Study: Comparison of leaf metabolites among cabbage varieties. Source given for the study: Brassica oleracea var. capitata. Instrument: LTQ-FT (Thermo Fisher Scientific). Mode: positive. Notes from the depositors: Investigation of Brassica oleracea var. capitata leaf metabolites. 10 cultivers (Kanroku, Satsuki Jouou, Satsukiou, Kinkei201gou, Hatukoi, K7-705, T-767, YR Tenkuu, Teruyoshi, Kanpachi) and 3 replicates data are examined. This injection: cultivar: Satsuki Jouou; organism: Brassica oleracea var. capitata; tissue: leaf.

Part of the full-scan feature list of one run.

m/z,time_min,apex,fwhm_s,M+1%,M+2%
236.184,19.78,6.2e4,55,-,-
487.192,19.96,5.2e4,11,-,-
444.201,20.18,1.0e5,11,-,-
772.265,20.43,9.5e4,9,32,-
251.085,20.48,1.4e5,9,-,-
236.184,20.48,6.5e4,49,-,-
560.270,20.52,9.0e4,9,-,-
418.022,20.77,1.9e5,8,-,-
235.180,20.83,3.1e5,43,21,-
377.041,20.98,8.5e4,283,-,-
437.149,21.01,2.0e5,8,16,-
235.180,21.04,3.0e5,15,21,-
869.271,21.11,6.4e4,9,-,-
540.612,21.19,6.2e4,119,-,-
235.180,21.51,3.2e5,35,-,-
266.232,21.59,5.7e4,416,-,-
469.353,21.81,5.5e4,145,-,-
235.180,22.10,3.3e5,21,-,-
235.176,22.10,5.6e4,21,-,-
235.180,22.39,3.2e5,26,24,-
380.032,22.50,1.3e5,188,-,-
236.184,22.60,6.8e4,11,-,-
496.131,22.72,2.7e5,8,22,12
469.121,22.72,6.5e4,10,35,-
323.123,22.92,3.0e5,12,18,-
323.121,22.92,6.0e4,12,-,-
235.180,22.95,3.3e5,27,-,-
306.097,22.95,2.7e5,10,-,-
628.213,22.95,1.0e5,10,34,-
914.371,22.95,5.8e4,14,52,-
236.184,23.05,7.6e4,15,-,-
469.353,23.05,5.3e4,10,-,-
235.180,23.29,3.4e5,31,23,-
772.250,23.29,8.0e4,12,33,-
531.170,23.32,1.9e6,10,24,2
772.266,23.32,5.9e5,10,39,10
1061.334,23.32,1.2e5,10,-,-
772.227,23.32,9.4e4,12,31,7
353.134,23.40,9.0e4,7,-,-
336.108,23.40,5.7e4,10,-,-
469.353,23.47,5.6e4,25,-,-
475.181,23.62,6.2e4,9,-,-
501.160,23.65,4.0e5,9,23,-
235.180,23.65,3.5e5,36,-,-
742.255,23.65,2.4e5,9,38,9
469.353,23.87,5.8e4,108,-,-
236.184,23.91,7.1e4,38,-,-
531.170,24.10,8.3e4,11,-,-
772.265,24.10,5.8e4,13,36,-
457.206,24.23,1.1e5,9,15,-
235.180,24.35,3.4e5,26,24,-
501.093,24.50,1.1e5,11,-,-
376.029,24.53,7.7e4,818,-,-
810.398,24.56,5.2e4,618,-,-
810.917,24.63,2.1e5,1797,-,-
236.184,24.82,5.8e4,19,-,-
235.180,25.20,3.5e5,42,-,-
737.245,25.20,8.3e4,16,30,-
737.228,25.23,9.7e5,11,42,10
978.323,25.23,2.6e5,11,51,15
737.193,25.23,1.4e5,11,38,-
380.032,25.26,1.5e5,168,-,-
619.276,25.42,7.7e4,9,40,-
469.353,25.45,5.8e4,30,-,-
235.180,25.48,3.5e5,25,-,-
235.183,25.52,5.6e4,13,-,-
707.218,25.55,4.4e5,9,33,-
948.313,25.55,1.2e5,9,44,10
707.186,25.55,5.8e4,9,32,-
737.228,25.60,8.3e4,18,40,-
469.353,26.08,6.6e4,125,-,-
235.180,26.66,3.7e5,68,22,-
737.228,26.71,9.2e4,9,41,-
236.184,26.88,6.7e4,11,-,-
266.232,26.93,5.8e4,87,-,-
235.180,27.18,3.7e5,15,-,-
236.184,27.47,8.1e4,11,-,-
235.180,27.62,3.6e5,29,-,-
540.946,27.68,6.0e4,169,-,-
235.180,28.09,3.8e5,17,21,-
469.353,28.12,5.5e4,45,-,-
235.176,28.24,6.7e4,22,-,-
235.180,28.59,3.7e5,15,-,-
235.180,28.78,3.8e5,13,20,-
235.180,28.99,3.5e5,11,-,-
469.353,29.03,6.4e4,20,-,-
235.180,29.18,3.8e5,13,-,-
811.418,29.33,1.1e5,1594,-,-
469.353,29.36,6.0e4,34,-,-
235.180,29.68,3.8e5,27,-,-
236.184,29.89,8.5e4,14,-,-
810.415,29.95,2.5e5,1816,-,-
378.039,29.95,5.4e4,29,-,-
235.180,30.06,4.0e5,15,-,-
235.180,30.27,4.0e5,17,22,-
236.184,30.41,8.4e4,9,-,-
609.269,30.52,5.6e4,1033,36,-
236.184,30.73,8.3e4,36,-,-
235.180,30.86,3.7e5,27,-,-
377.041,31.01,9.8e4,473,-,-
266.232,31.19,6.1e4,199,-,-
378.039,31.38,5.4e4,107,-,-
235.180,31.58,3.9e5,44,23,-
380.032,31.58,1.6e5,391,-,-
235.180,32.07,4.0e5,34,-,-
1120.727,32.27,5.6e4,719,-,-
235.180,32.37,4.1e5,12,20,-
380.032,32.50,1.6e5,26,21,3
379.038,32.50,7.8e4,680,-,-
266.232,32.77,5.2e4,94,-,-
236.184,32.94,8.2e4,10,-,-
236.184,33.21,9.0e4,38,-,-
266.232,33.38,5.3e4,74,-,-
380.032,33.45,1.6e5,46,-,-
235.180,33.51,4.0e5,20,-,-
469.353,33.58,8.5e4,276,-,-
1118.721,33.64,2.1e5,816,66,-
316.284,33.77,1.6e5,8,17,-
235.180,33.87,4.1e5,20,23,-
235.180,34.21,4.3e5,8,-,-
236.184,34.41,8.1e4,10,-,-
609.256,34.58,8.5e4,1584,-,-
378.039,34.58,5.7e4,49,-,-
235.180,34.68,4.3e5,60,21,-
376.042,34.68,5.5e4,132,-,-
318.300,34.98,1.2e5,10,-,-
469.353,35.21,7.2e4,104,-,-
540.946,35.28,9.7e4,229,-,-
236.184,35.42,9.5e4,8,-,-
235.180,35.52,4.2e5,22,-,-
235.180,35.68,4.5e5,8,20,-
380.032,35.72,1.7e5,140,-,-
378.035,35.88,6.0e5,1035,-,-
235.180,35.88,4.3e5,12,23,-
677.374,35.98,1.9e5,10,35,-
694.400,35.98,1.6e5,10,37,-
726.359,36.05,1.2e5,305,38,-
236.184,36.08,8.9e4,26,-,-
469.353,36.15,6.5e4,18,-,-
378.040,36.18,5.7e4,10,-,-
380.032,36.24,1.8e5,28,-,-
236.184,36.24,9.5e4,10,-,-
387.179,36.41,9.3e4,7,-,-
235.180,36.47,4.3e5,54,4,-
404.206,36.47,2.5e5,9,-,-
266.232,36.47,2.4e5,21,11,-
380.032,36.47,1.6e5,11,23,-
236.184,36.47,9.1e4,24,-,-
387.180,36.50,2.0e5,10,25,-
790.379,36.50,7.9e4,8,-,-
762.211,36.50,7.4e4,12,26,68
995.453,36.50,5.7e4,12,65,-
249.206,36.52,7.9e4,21,-,-
504.259,36.55,5.9e4,15,-,-
639.258,36.57,9.8e4,8,36,-
380.032,36.66,1.6e5,13,-,-
253.085,36.69,7.2e6,10,16,1
505.164,36.69,1.6e6,10,40,4
253.082,36.69,1.2e6,13,16,3
254.085,36.69,1.6e5,13,25,-
861.359,36.69,5.9e4,15,59,-
294.112,36.72,7.7e4,10,-,-
253.077,36.74,7.5e4,15,-,-
236.184,36.85,8.4e4,13,-,-
380.032,36.91,1.7e5,13,-,-
518.324,36.96,1.4e5,12,19,-
235.180,37.05,4.4e5,14,-,-
380.032,37.05,1.7e5,24,-,-
235.180,37.14,4.4e5,13,23,-
476.277,37.24,9.0e4,9,34,-
377.041,37.33,1.2e5,412,-,-
469.353,37.33,6.7e4,84,-,-
380.032,37.54,1.7e5,17,21,16
379.038,37.54,8.9e4,312,-,-
518.324,37.58,3.2e5,11,21,-
235.180,37.61,4.3e5,10,-,-
236.184,37.96,1.1e5,58,-,-
378.035,38.03,6.0e5,116,-,-
235.180,38.16,4.6e5,37,-,-
380.032,38.16,1.8e5,35,19,-
253.086,38.19,5.3e4,60,-,-
380.032,38.29,1.8e5,8,-,-
380.032,38.48,1.8e5,21,-,-
235.180,38.51,4.8e5,41,22,-
380.032,38.81,1.7e5,10,20,-
236.184,38.90,8.3e4,8,-,-
236.184,38.97,1.1e5,66,-,-
378.035,39.10,6.1e5,51,-,-
235.180,39.10,4.8e5,15,-,-
236.184,39.23,9.9e4,10,-,-
520.339,39.29,7.1e4,12,29,-
338.341,39.29,5.9e4,47,-,-
235.180,39.33,5.0e5,16,-,-
380.032,39.33,1.9e5,33,-,-
376.043,39.46,5.4e4,14,-,-
478.292,39.55,7.0e4,8,34,-
235.180,39.78,4.8e5,29,-,-
380.032,39.81,1.8e5,27,22,-
520.339,39.94,1.7e5,13,27,-
235.180,40.35,4.8e5,34,-,-
415.208,40.41,5.4e4,13,-,-
380.032,40.50,1.9e5,45,-,-
378.035,40.53,6.4e5,76,-,-
432.238,40.53,3.7e5,12,21,-
415.211,40.53,3.0e5,11,19,-
532.290,40.53,1.5e5,14,30,-
790.243,40.53,1.1e5,12,48,86
846.443,40.53,8.4e4,9,49,-
1023.485,40.53,7.4e4,12,58,23
378.035,40.71,5.8e5,13,16,32
338.341,40.71,1.3e5,164,-,-
236.184,40.84,1.1e5,90,-,-
540.946,41.00,8.6e4,297,-,-
236.184,41.09,1.1e5,11,-,-
379.038,41.09,9.3e4,56,-,-
235.180,41.28,5.1e5,42,-,-
380.032,41.28,2.1e5,33,20,13
377.041,41.28,1.3e5,353,-,-
376.043,41.28,6.1e4,13,-,-
454.292,41.32,1.9e5,12,34,-
540.612,41.32,1.3e5,943,-,-
236.184,41.41,1.1e5,12,-,-
778.538,41.48,5.4e4,149,-,-
235.180,41.51,4.8e5,8,-,-
469.353,41.61,5.2e4,183,-,-
380.032,41.64,1.9e5,12,-,-
236.184,41.64,1.1e5,31,7,-
380.032,41.77,1.9e5,15,-,-
236.184,41.77,1.1e5,12,-,-
496.339,41.87,2.3e5,13,25,-
378.035,41.90,6.8e5,71,-,-
235.180,41.90,5.1e5,59,2,-
380.032,42.16,1.9e5,16,-,-
338.341,42.23,6.3e4,20,-,-
380.032,42.36,1.9e5,10,-,-
480.308,42.36,7.0e4,12,25,-
583.414,42.39,9.3e4,14,44,-
380.032,42.56,1.9e5,12,-,-
540.946,42.66,8.5e4,169,-,-
235.180,42.75,5.1e5,14,-,-
380.032,42.75,1.9e5,12,16,-
235.180,42.88,5.2e5,12,20,-
522.355,42.95,8.1e4,20,27,-
378.035,43.08,6.7e5,123,-,-
380.032,43.12,1.9e5,14,-,-
724.491,43.28,7.7e4,592,-,-
932.631,43.28,6.0e4,118,57,-
380.032,43.32,1.9e5,12,22,16
236.184,43.38,1.3e5,118,-,-
782.570,43.45,6.6e4,157,48,-
235.180,43.48,5.4e5,22,-,-
380.032,43.48,2.1e5,10,-,-
708.468,43.61,7.3e4,508,-,-
380.032,43.64,2.0e5,35,-,-
235.180,43.81,5.1e5,18,-,-
707.464,43.91,1.7e5,519,-,-
236.184,44.04,1.2e5,22,-,-
378.035,44.23,6.8e5,27,-,-
377.041,44.30,1.2e5,16,-,-
236.184,44.42,1.3e5,42,-,-
378.035,44.46,7.3e5,14,14,28
775.536,44.46,1.2e5,61,48,-
376.043,44.46,7.2e4,31,8,10
377.041,44.49,1.3e5,34,6,79
613.482,44.59,3.8e5,72,34,8
954.615,44.59,3.7e5,72,60,-
1118.722,44.59,2.1e5,908,-,-
1120.728,44.59,5.4e4,633,-,-
937.589,44.62,7.7e4,70,55,-
378.035,44.68,7.1e5,30,-,-
235.180,44.68,5.9e5,50,-,-
380.032,44.71,2.0e5,15,20,14
956.622,44.71,6.0e4,72,-,-
235.180,44.93,5.4e5,18,23,2
380.032,45.02,2.1e5,20,-,-
378.035,45.05,6.6e5,13,-,-
716.567,45.26,1.2e5,67,-,-
379.038,45.26,9.6e4,14,-,-
376.043,45.29,7.4e4,42,-,-
235.180,45.35,5.8e5,26,20,-
380.032,45.35,2.1e5,26,-,-
709.480,45.38,8.3e4,483,38,-
664.491,45.42,6.9e4,207,-,-
236.184,45.48,1.2e5,28,-,-
378.035,45.58,7.0e5,13,-,-
756.554,45.58,1.8e5,177,54,-
235.180,45.61,5.6e5,15,-,-
377.041,45.67,1.4e5,90,-,-
379.038,45.76,9.8e4,30,-,-
378.035,45.86,7.0e5,13,-,-
380.032,45.86,2.1e5,19,20,-
379.038,46.02,1.0e5,57,-,-
236.184,46.08,1.2e5,23,-,-
378.035,46.11,7.1e5,36,-,-
380.032,46.30,2.1e5,15,-,-
235.180,46.33,5.5e5,9,-,-
376.043,46.40,6.9e4,17,-,-
380.032,46.43,2.0e5,15,18,-
377.041,46.46,1.3e5,25,-,-
236.184,46.55,1.1e5,11,-,-
378.035,46.64,6.7e5,17,-,-
235.180,46.64,5.4e5,30,-,-
378.035,46.93,6.8e5,15,-,-
236.184,46.93,1.2e5,7,-,-
376.043,46.96,6.8e4,13,-,-
236.184,47.02,1.3e5,13,8,-
379.038,47.02,9.6e4,32,-,-
235.180,47.15,5.6e5,25,2,-
380.032,47.15,2.0e5,36,-,-
236.184,47.21,1.2e5,8,-,-
380.032,47.37,2.1e5,39,-,-
235.180,47.40,5.7e5,28,22,-
726.507,47.49,5.3e4,294,-,-
378.035,47.55,7.1e5,41,14,-
377.041,47.62,1.4e5,54,-,-
380.033,47.65,1.9e5,17,-,-
235.180,47.84,5.5e5,9,24,-
380.032,47.96,2.2e5,25,-,-
378.035,48.03,7.3e5,23,-,-
376.034,48.22,1.2e5,2104,-,-
378.035,48.29,7.5e5,13,14,28
235.180,48.32,5.7e5,27,-,-
716.567,48.32,4.4e5,53,-,-
377.041,48.32,1.4e5,44,-,-
714.507,48.35,5.6e4,115,41,23
554.176,48.38,6.3e4,323,-,-
717.571,48.41,1.6e5,57,26,-
236.184,48.45,1.2e5,13,-,-
379.038,48.45,1.1e5,41,-,-
378.035,48.54,7.2e5,19,-,-
235.180,48.57,5.8e5,21,-,-
380.032,48.57,2.1e5,13,21,-
378.035,48.70,6.9e5,7,-,-
377.041,48.79,1.4e5,47,-,-
378.035,48.82,7.0e5,7,-,-
376.043,48.82,8.1e4,9,16,-
235.180,48.86,6.1e5,20,3,-
378.035,49.16,7.4e5,29,-,-
380.032,49.16,2.0e5,9,-,-
782.570,49.16,7.7e4,136,-,-
235.180,49.34,6.3e5,17,-,-
379.038,49.37,1.1e5,23,-,-
381.035,49.37,5.6e4,16,-,-
236.184,49.42,1.3e5,12,-,-
403.232,49.49,8.9e4,9,15,-
376.042,49.61,8.7e4,99,-,-
376.038,49.64,9.2e5,1674,17,86
235.180,49.64,6.2e5,28,-,-
765.535,49.73,2.7e5,41,-,-
747.505,49.73,1.8e5,32,45,15
764.493,49.73,7.1e4,37,-,-
764.514,49.73,6.6e4,35,47,18
1356.783,49.80,6.1e4,33,48,-
585.451,49.83,4.9e5,32,39,11
764.531,49.83,4.7e5,41,-,-
769.487,49.83,9.5e4,43,-,-
766.539,49.86,8.0e4,39,-,-
235.180,49.95,6.0e5,15,-,-
380.032,49.95,2.3e5,53,-,-
1355.780,49.95,7.2e4,37,-,-
236.184,50.07,1.2e5,9,-,-
628.195,50.23,7.3e4,353,-,-
235.180,50.29,6.1e5,34,-,-
378.035,50.33,7.9e5,19,14,30
732.530,50.39,1.1e5,30,-,-
732.562,50.42,9.3e5,30,41,8
780.554,50.42,6.9e4,86,54,-
732.580,50.45,7.8e4,30,-,-
378.035,50.54,7.4e5,7,-,-
380.032,50.60,2.3e5,13,-,-
236.184,50.64,1.2e5,13,-,-
236.184,50.83,1.4e5,54,-,-
379.038,50.83,1.1e5,30,-,-
768.563,50.89,1.7e5,32,50,11
380.032,50.95,2.3e5,24,-,-
378.035,50.98,7.9e5,11,-,-
378.035,51.10,8.5e5,9,-,-
235.180,51.10,6.4e5,37,3,-
236.184,51.10,1.5e5,9,-,-
380.032,51.23,2.5e5,13,-,-
378.035,51.26,9.0e5,7,-,-
377.041,51.26,1.7e5,50,6,-
236.184,51.29,1.3e5,9,-,-
377.041,51.35,1.6e5,7,-,-
236.184,51.35,1.4e5,24,-,-
732.562,51.38,7.0e5,32,40,7
378.035,51.41,8.8e5,15,15,-
235.180,51.44,6.8e5,15,-,-
376.042,51.54,9.9e4,137,-,-
380.032,51.57,2.6e5,22,-,-
391.284,51.72,5.9e4,7,-,-
376.038,51.78,1.1e6,165,15,81
380.032,51.78,2.7e5,16,-,-
391.284,51.90,9.2e4,12,32,-
235.180,52.05,7.0e5,53,21,-
380.032,52.05,2.5e5,13,-,-
956.632,52.05,1.9e5,27,49,13
842.673,52.05,1.7e5,72,-,-
379.038,52.05,1.3e5,13,-,-
615.498,52.05,8.6e4,49,47,-
